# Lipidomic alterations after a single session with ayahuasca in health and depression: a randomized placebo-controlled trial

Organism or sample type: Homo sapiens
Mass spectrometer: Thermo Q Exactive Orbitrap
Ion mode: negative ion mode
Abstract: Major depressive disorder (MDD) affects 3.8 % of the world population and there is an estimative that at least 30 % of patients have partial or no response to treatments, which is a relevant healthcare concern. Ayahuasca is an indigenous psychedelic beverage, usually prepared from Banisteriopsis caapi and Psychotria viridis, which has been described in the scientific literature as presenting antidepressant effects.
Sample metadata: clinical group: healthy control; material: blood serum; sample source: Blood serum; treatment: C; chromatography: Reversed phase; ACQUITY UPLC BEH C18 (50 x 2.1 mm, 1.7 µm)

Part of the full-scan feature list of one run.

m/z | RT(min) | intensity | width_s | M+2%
403.1965 | 8.99 | 1.1e5 | 4 | -
141.0237 | 9.01 | 2.8e5 | 6 | -
241.1810 | 9.01 | 2.3e5 | 10 | -
357.1918 | 9.01 | 1.7e5 | 35 | -
378.0590 | 9.01 | 1.7e5 | 20 | -
215.1289 | 9.01 | 1.6e5 | 15 | -
475.2534 | 9.01 | 1.3e5 | 9 | -
126.9870 | 9.01 | 1.2e5 | 4 | -
141.0109 | 9.02 | 2.9e5 | 14 | -
465.5669 | 9.02 | 2.9e5 | 10 | -
113.0609 | 9.02 | 1.6e5 | 20 | -
535.3863 | 9.02 | 1.5e5 | 6 | -
529.2696 | 9.02 | 1.3e5 | 8 | -
767.2868 | 9.02 | 1.3e5 | 6 | -
333.1553 | 9.02 | 1.2e5 | 17 | -
676.2920 | 9.03 | 3.6e5 | 31 | -
465.4102 | 9.03 | 1.8e5 | 6 | -
196.9944 | 9.03 | 1.7e5 | 7 | -
176.9810 | 9.03 | 1.4e5 | 6 | -
245.9971 | 9.03 | 1.3e5 | 6 | -
663.5281 | 9.03 | 1.3e5 | 6 | -
346.1772 | 9.04 | 3.6e5 | 4 | -
647.5110 | 9.04 | 1.6e5 | 25 | -
194.9886 | 9.04 | 1.4e5 | 8 | -
551.3427 | 9.04 | 1.2e5 | 5 | -
336.9525 | 9.04 | 1.1e5 | 4 | -
217.0140 | 9.05 | 3.8e5 | 4 | -
343.1760 | 9.05 | 1.8e5 | 9 | -
159.1027 | 9.05 | 1.3e5 | 6 | -
246.9942 | 9.05 | 1.1e5 | 4 | -
761.5800 | 9.07 | 1.7e5 | 4 | -
377.0035 | 9.07 | 1.6e5 | 11 | -
605.2508 | 9.07 | 1.4e5 | 6 | -
361.1867 | 9.07 | 1.2e5 | 6 | -
336.9101 | 9.08 | 2.8e5 | 5 | -
116.3283 | 9.08 | 2.6e5 | 66 | -
203.0296 | 9.08 | 1.9e5 | 13 | -
116.0800 | 9.08 | 1.4e5 | 6 | -
463.2930 | 9.08 | 1.3e5 | 5 | -
293.8915 | 9.08 | 1.1e5 | 5 | -
693.3018 | 9.09 | 3.3e5 | 5 | -
465.2536 | 9.09 | 3.2e5 | 20 | -
544.2315 | 9.09 | 2.7e5 | 6 | -
330.8928 | 9.09 | 2.3e5 | 53 | -
301.1656 | 9.09 | 2.2e5 | 8 | -
793.5686 | 9.09 | 2.1e5 | 5 | -
329.1603 | 9.09 | 2.0e5 | 13 | -
257.1031 | 9.09 | 1.9e5 | 23 | -
116.5793 | 9.09 | 1.8e5 | 57 | -
216.9176 | 9.09 | 1.6e5 | 49 | -
203.9827 | 9.09 | 1.4e5 | 8 | -
245.1031 | 9.09 | 1.2e5 | 12 | -
495.3370 | 9.10 | 4.2e5 | 37 | -
211.1340 | 9.10 | 1.9e5 | 78 | -
389.1814 | 9.10 | 1.6e5 | 5 | -
271.2284 | 9.10 | 1.3e5 | 4 | -
197.3093 | 9.10 | 9.9e4 | 5 | -
495.3442 | 9.11 | 4.1e5 | 8 | -
693.2474 | 9.11 | 4.0e5 | 14 | -
582.3770 | 9.11 | 3.9e5 | 13 | -
548.2585 | 9.11 | 2.4e5 | 13 | -
579.5354 | 9.11 | 1.6e5 | 19 | -
227.1291 | 9.11 | 1.5e5 | 9 | -
331.1763 | 9.11 | 1.5e5 | 9 | -
497.3159 | 9.13 | 2.9e5 | 41 | -
628.3433 | 9.13 | 2.7e5 | 9 | -
396.9833 | 9.13 | 2.3e5 | 40 | -
577.5203 | 9.13 | 2.0e5 | 17 | -
259.1552 | 9.13 | 1.7e5 | 8 | -
412.9513 | 9.13 | 1.6e5 | 5 | -
217.1081 | 9.13 | 1.6e5 | 40 | -
127.0401 | 9.13 | 1.5e5 | 33 | -
567.2246 | 9.13 | 1.5e5 | 9 | -
687.3096 | 9.13 | 1.2e5 | 6 | -
137.0275 | 9.14 | 4.3e5 | 7 | -
465.5823 | 9.14 | 3.7e5 | 10 | -
408.2863 | 9.14 | 1.9e5 | 20 | -
356.9650 | 9.14 | 1.6e5 | 20 | -
169.0171 | 9.14 | 1.5e5 | 17 | -
460.3306 | 9.15 | 2.2e5 | 25 | -
174.9924 | 9.15 | 2.1e5 | 15 | -
241.1446 | 9.15 | 1.9e5 | 57 | -
327.2542 | 9.15 | 1.7e5 | 4 | -
558.3020 | 9.15 | 1.7e5 | 23 | -
390.9145 | 9.15 | 1.7e5 | 12 | -
287.0447 | 9.15 | 1.6e5 | 12 | -
433.2079 | 9.15 | 9.0e4 | 6 | -
381.3739 | 9.16 | 3.0e5 | 27 | -
787.5972 | 9.16 | 2.2e5 | 23 | -
619.3247 | 9.16 | 1.4e5 | 5 | -
301.0777 | 9.16 | 1.1e5 | 6 | -
563.2752 | 9.17 | 3.2e5 | 6 | -
637.3060 | 9.17 | 1.8e5 | 11 | -
365.3429 | 9.17 | 1.7e5 | 7 | -
677.2915 | 9.17 | 1.3e5 | 12 | -
474.8526 | 9.17 | 1.3e5 | 6 | -
629.3008 | 9.17 | 1.3e5 | 4 | -
156.9441 | 9.19 | 1.9e5 | 26 | -
747.3306 | 9.19 | 1.8e5 | 22 | -
200.1739 | 9.19 | 1.6e5 | 14 | -
183.0331 | 9.19 | 1.3e5 | 9 | -
597.2181 | 9.19 | 1.2e5 | 7 | -
503.2858 | 9.19 | 9.5e4 | 7 | -
217.0139 | 9.20 | 3.7e5 | 6 | -
360.0169 | 9.20 | 1.8e5 | 57 | -
209.0044 | 9.20 | 1.7e5 | 9 | -
621.2076 | 9.20 | 1.7e5 | 7 | -
378.9849 | 9.20 | 1.6e5 | 8 | -
445.2432 | 9.20 | 1.3e5 | 7 | -
276.9316 | 9.20 | 9.9e4 | 5 | -
137.0274 | 9.21 | 3.5e5 | 4 | -
616.2722 | 9.21 | 2.9e5 | 59 | -
776.6155 | 9.21 | 2.4e5 | 30 | -
437.0255 | 9.21 | 1.9e5 | 35 | -
767.2864 | 9.21 | 1.9e5 | 12 | -
694.2472 | 9.21 | 1.9e5 | 18 | -
331.1768 | 9.21 | 1.5e5 | 6 | -
178.0954 | 9.21 | 1.3e5 | 4 | -
270.2523 | 9.22 | 1.9e5 | 6 | -
548.2969 | 9.22 | 1.3e5 | 9 | -
197.3093 | 9.22 | 1.2e5 | 8 | -
285.2072 | 9.22 | 1.2e5 | 9 | -
158.9889 | 9.22 | 1.2e5 | 7 | -
638.3079 | 9.23 | 1.7e5 | 8 | -
340.3300 | 9.23 | 1.5e5 | 11 | -
282.2522 | 9.23 | 1.1e5 | 6 | -
866.5835 | 9.25 | 2.2e5 | 22 | -
635.5624 | 9.25 | 1.3e5 | 12 | -
614.9846 | 9.25 | 1.1e5 | 9 | -
301.9808 | 9.25 | 9.6e4 | 4 | -
216.9919 | 9.26 | 4.2e5 | 59 | -
217.0890 | 9.26 | 1.8e5 | 14 | -
692.3367 | 9.26 | 1.5e5 | 5 | -
204.0263 | 9.26 | 1.5e5 | 17 | -
279.0392 | 9.26 | 1.2e5 | 6 | -
315.9275 | 9.26 | 1.1e5 | 7 | -
141.0920 | 9.26 | 9.9e4 | 4 | -
863.5656 | 9.27 | 4.1e5 | 5 | -
463.3282 | 9.27 | 2.0e5 | 59 | -
301.0107 | 9.27 | 1.5e5 | 5 | -
123.9020 | 9.27 | 1.5e5 | 12 | -
171.0664 | 9.27 | 1.4e5 | 10 | -
387.3296 | 9.27 | 1.4e5 | 5 | -
229.1442 | 9.27 | 1.3e5 | 12 | -
221.9995 | 9.27 | 1.1e5 | 7 | -
353.3422 | 9.27 | 9.4e4 | 4 | -
125.0972 | 9.28 | 2.0e5 | 65 | -
496.3406 | 9.28 | 1.6e5 | 5 | -
389.1820 | 9.28 | 1.4e5 | 12 | -
439.3800 | 9.28 | 1.4e5 | 13 | -
192.1395 | 9.28 | 1.1e5 | 7 | -
216.0046 | 9.28 | 1.0e5 | 6 | -
639.5686 | 9.29 | 3.9e5 | 11 | -
180.0666 | 9.29 | 1.7e5 | 21 | -
217.0134 | 9.31 | 3.8e5 | 15 | -
428.9154 | 9.31 | 1.5e5 | 28 | -
588.3068 | 9.32 | 1.6e5 | 20 | -
509.3158 | 9.32 | 1.5e5 | 12 | -
217.0897 | 9.32 | 1.5e5 | 5 | -
448.9982 | 9.32 | 1.4e5 | 5 | -
343.1762 | 9.32 | 1.3e5 | 10 | -
375.1666 | 9.32 | 1.2e5 | 10 | -
512.3289 | 9.32 | 1.1e5 | 4 | -
642.5428 | 9.33 | 1.8e5 | 7 | -
442.9798 | 9.33 | 1.7e5 | 55 | -
369.3014 | 9.33 | 1.6e5 | 12 | -
562.2889 | 9.33 | 1.5e5 | 46 | -
378.9848 | 9.33 | 1.3e5 | 12 | -
545.0148 | 9.33 | 1.1e5 | 8 | -
269.1394 | 9.33 | 1.0e5 | 9 | -
134.8652 | 9.33 | 1.0e5 | 5 | -
361.0121 | 9.34 | 1.3e5 | 14 | -
445.2436 | 9.34 | 1.1e5 | 6 | -
666.3194 | 9.34 | 1.0e5 | 6 | -
298.1565 | 9.36 | 2.0e5 | 51 | -
377.0037 | 9.36 | 1.9e5 | 19 | -
259.1554 | 9.36 | 1.5e5 | 30 | -
173.0819 | 9.36 | 1.4e5 | 18 | -
243.1603 | 9.36 | 1.1e5 | 16 | -
117.0558 | 9.36 | 9.2e4 | 6 | -
357.1922 | 9.37 | 2.0e5 | 31 | -
698.3288 | 9.37 | 1.7e5 | 45 | -
371.1710 | 9.37 | 1.0e5 | 5 | -
153.0921 | 9.37 | 1.0e5 | 6 | -
182.9888 | 9.37 | 9.7e4 | 7 | -
659.5505 | 9.37 | 8.6e4 | 5 | -
245.1032 | 9.38 | 1.4e5 | 14 | -
532.9822 | 9.38 | 1.4e5 | 5 | -
662.5290 | 9.38 | 1.4e5 | 6 | -
375.2030 | 9.38 | 1.3e5 | 19 | -
644.3574 | 9.38 | 1.2e5 | 9 | -
183.0047 | 9.38 | 1.2e5 | 4 | -
411.3484 | 9.38 | 1.1e5 | 8 | -
131.0714 | 9.38 | 1.0e5 | 4 | -
137.0275 | 9.39 | 3.5e5 | 13 | -
284.0303 | 9.39 | 2.7e5 | 16 | -
217.0873 | 9.39 | 1.5e5 | 8 | -
215.1290 | 9.39 | 1.5e5 | 16 | -
742.2978 | 9.39 | 1.3e5 | 12 | -
407.1870 | 9.39 | 1.3e5 | 10 | -
